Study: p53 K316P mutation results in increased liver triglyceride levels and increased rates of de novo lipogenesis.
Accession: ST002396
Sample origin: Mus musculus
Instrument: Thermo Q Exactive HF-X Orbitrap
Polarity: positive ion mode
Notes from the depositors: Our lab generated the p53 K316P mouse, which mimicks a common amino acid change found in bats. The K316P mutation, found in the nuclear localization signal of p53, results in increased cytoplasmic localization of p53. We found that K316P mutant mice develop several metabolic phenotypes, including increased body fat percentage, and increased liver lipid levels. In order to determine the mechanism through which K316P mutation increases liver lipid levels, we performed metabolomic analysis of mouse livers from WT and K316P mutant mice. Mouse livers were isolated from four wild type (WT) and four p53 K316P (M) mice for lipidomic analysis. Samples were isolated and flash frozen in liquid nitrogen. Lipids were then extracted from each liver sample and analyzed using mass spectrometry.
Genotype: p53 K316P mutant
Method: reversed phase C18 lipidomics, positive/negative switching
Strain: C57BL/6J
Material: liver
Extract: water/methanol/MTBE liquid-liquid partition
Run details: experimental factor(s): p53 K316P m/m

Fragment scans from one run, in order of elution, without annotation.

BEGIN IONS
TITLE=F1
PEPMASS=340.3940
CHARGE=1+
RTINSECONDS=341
60.081 10
60.931 5
214.931 7
214.957 19
340.394 999
END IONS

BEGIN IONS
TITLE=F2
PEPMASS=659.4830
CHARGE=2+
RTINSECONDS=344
97.102 127
116.908 97
117.091 135
124.081 105
133.086 999
141.603 130
160.785 99
177.112 390
180.602 98
189.045 93
215.733 493
221.139 169
255.909 94
277.571 100
399.331 110
545.579 107
550.642 108
681.867 101
753.376 100
912.117 112
1252.958 121
END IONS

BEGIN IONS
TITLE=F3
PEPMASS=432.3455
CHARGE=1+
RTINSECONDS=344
71.033 422
89.060 999
133.085 613
137.060 431
154.123 426
173.096 376
274.215 620
302.180 625
302.282 643
367.118 365
415.356 745
END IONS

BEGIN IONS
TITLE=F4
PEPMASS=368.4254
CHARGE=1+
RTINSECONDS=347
60.081 6
368.426 999
END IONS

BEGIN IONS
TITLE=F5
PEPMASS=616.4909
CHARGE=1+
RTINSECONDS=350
89.060 15
318.242 16
319.224 95
320.256 244
334.236 18
335.240 9
616.493 999
END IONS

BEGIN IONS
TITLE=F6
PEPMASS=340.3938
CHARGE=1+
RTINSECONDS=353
57.071 5
60.081 9
60.923 6
214.965 8
214.992 16
340.394 999
END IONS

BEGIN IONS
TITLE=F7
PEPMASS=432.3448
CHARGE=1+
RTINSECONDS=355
89.060 358
107.040 218
133.086 316
154.122 323
216.765 999
274.213 712
302.164 435
END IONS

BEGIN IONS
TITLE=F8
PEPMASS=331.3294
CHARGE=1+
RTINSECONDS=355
290.303 999
END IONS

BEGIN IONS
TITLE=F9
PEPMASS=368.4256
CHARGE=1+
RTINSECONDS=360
60.081 8
217.025 9
368.426 999
END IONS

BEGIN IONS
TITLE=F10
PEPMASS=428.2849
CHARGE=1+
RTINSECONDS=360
311.294 6
325.330 13
368.246 8
372.222 19
399.023 6
428.284 999
END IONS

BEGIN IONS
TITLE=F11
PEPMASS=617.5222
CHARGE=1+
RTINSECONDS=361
67.006 6
72.103 6
95.086 6
164.962 5
302.209 5
319.226 24
320.223 14
320.261 42
321.260 46
336.250 155
338.269 7
380.894 6
470.942 6
617.519 999
END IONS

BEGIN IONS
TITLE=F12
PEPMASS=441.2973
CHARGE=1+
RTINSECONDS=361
90.977 34
95.086 40
109.102 36
119.086 78
315.159 74
441.296 999
END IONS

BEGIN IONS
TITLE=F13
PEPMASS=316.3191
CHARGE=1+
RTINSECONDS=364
215.750 12
215.775 27
316.319 999
END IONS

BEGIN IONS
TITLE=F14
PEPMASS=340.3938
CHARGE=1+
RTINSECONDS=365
57.071 6
60.081 8
214.951 24
340.394 999
END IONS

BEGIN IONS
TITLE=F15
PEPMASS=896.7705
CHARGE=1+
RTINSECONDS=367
95.086 999
109.102 457
133.102 399
168.160 454
184.075 538
196.977 464
205.760 426
240.955 528
302.208 797
324.700 481
348.830 575
704.074 576
END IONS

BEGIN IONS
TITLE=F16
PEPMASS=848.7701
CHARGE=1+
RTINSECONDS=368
59.050 792
60.981 999
69.961 301
71.086 355
81.070 347
84.097 285
89.060 667
95.086 457
117.092 531
184.073 889
353.290 323
530.678 355
575.503 941
END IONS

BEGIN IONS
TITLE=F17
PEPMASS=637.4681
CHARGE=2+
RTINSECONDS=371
89.060 300
102.068 35
129.530 36
133.086 276
156.501 36
177.112 100
181.422 34
199.126 41
214.775 331
224.166 37
260.989 35
311.292 41
337.023 136
390.375 35
393.085 165
469.119 92
525.180 461
577.371 41
581.243 999
696.109 37
1132.609 38
END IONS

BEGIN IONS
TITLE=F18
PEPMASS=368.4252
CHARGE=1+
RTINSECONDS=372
60.081 6
368.425 999
END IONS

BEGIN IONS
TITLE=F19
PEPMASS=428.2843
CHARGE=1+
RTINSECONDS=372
60.981 12
372.220 14
428.284 999
END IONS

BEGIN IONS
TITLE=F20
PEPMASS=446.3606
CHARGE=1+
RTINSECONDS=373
127.121 606
302.202 999
429.938 697
446.359 903
END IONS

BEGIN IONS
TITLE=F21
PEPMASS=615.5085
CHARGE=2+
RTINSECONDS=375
57.071 22
60.439 13
60.975 37
62.695 15
69.071 17
71.086 26
73.029 22
85.102 16
87.044 21
88.459 12
89.060 135
97.102 12
117.091 12
133.086 69
140.140 13
147.117 13
150.109 14
177.112 16
214.837 98
318.242 28
334.235 132
336.253 14
615.508 999
END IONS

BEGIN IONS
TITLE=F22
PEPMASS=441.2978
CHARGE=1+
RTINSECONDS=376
60.980 48
88.112 44
108.100 30
112.963 31
119.085 68
315.158 67
441.296 999
END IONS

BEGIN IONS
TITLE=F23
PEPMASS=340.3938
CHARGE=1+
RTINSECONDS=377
60.081 8
340.394 999
END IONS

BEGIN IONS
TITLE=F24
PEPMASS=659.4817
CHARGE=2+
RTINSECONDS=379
112.114 93
117.091 151
117.101 96
133.086 999
177.112 502
180.894 102
211.820 95
225.429 96
255.734 94
302.213 111
404.839 125
787.629 103
END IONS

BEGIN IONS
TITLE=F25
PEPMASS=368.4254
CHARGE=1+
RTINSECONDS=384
60.081 6
368.426 999
END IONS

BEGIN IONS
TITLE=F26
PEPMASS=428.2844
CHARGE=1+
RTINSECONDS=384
218.316 15
325.330 9
372.222 18
428.285 999
END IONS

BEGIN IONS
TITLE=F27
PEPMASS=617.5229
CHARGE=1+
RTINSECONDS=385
89.060 6
320.257 6
336.251 112
338.267 11
617.523 999
END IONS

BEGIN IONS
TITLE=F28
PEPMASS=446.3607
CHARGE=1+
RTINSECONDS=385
90.870 141
216.828 669
259.834 157
302.188 278
446.358 999
END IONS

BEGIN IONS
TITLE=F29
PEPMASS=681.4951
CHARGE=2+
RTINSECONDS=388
109.027 104
133.086 999
177.112 358
195.650 113
210.578 102
210.640 104
250.263 105
327.707 108
380.903 122
515.512 110
1235.256 128
1322.604 117
END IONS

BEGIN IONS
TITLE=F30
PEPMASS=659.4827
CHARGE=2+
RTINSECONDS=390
102.068 161
105.102 106
133.086 999
141.569 100
142.222 99
161.583 132
177.113 353
199.261 113
394.045 103
441.578 115
682.366 124
891.589 119
END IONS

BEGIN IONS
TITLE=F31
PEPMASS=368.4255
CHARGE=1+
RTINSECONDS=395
60.081 7
368.425 999
END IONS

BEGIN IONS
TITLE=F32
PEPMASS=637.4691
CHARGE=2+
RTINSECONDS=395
89.060 336
90.027 32
97.102 51
103.757 33
109.102 41
117.091 36
125.096 69
133.086 244
177.112 101
181.117 34
189.113 80
197.200 34
214.774 302
334.041 36
337.023 113
393.088 141
407.265 38
469.118 97
525.180 420
581.244 999
637.470 158
END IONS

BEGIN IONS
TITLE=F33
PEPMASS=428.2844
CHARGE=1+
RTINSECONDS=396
60.976 10
214.814 37
311.296 7
325.328 10
372.222 14
428.284 999
END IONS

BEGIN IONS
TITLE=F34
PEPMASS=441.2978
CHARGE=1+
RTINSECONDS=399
79.014 20
95.086 25
119.086 40
315.156 60
441.296 999
END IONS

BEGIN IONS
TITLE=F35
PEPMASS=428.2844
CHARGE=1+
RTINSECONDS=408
60.982 13
85.029 6
126.926 5
325.329 8
332.391 5
372.224 17
428.285 999
END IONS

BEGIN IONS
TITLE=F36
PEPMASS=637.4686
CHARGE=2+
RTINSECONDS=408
89.060 331
97.101 48
117.091 50
118.419 41
119.086 38
133.086 247
147.117 36
177.113 102
207.148 36
210.787 35
214.764 352
302.208 63
337.024 148
393.087 160
469.115 102
491.017 36
525.181 364
581.244 999
653.855 36
931.301 45
END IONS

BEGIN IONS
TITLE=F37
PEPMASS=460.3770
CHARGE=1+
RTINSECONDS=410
60.981 548
89.060 527
119.086 298
133.086 298
137.060 387
149.066 266
173.096 384
212.991 287
425.378 469
443.387 999
END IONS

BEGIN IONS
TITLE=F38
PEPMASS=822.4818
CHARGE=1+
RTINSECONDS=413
86.097 77
125.000 37
184.073 999
822.483 180
END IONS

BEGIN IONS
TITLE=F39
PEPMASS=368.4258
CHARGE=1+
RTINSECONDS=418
60.082 9
368.426 999
END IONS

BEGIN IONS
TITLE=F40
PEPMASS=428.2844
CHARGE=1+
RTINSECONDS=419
133.164 5
219.272 8
325.329 11
372.221 14
428.284 999
END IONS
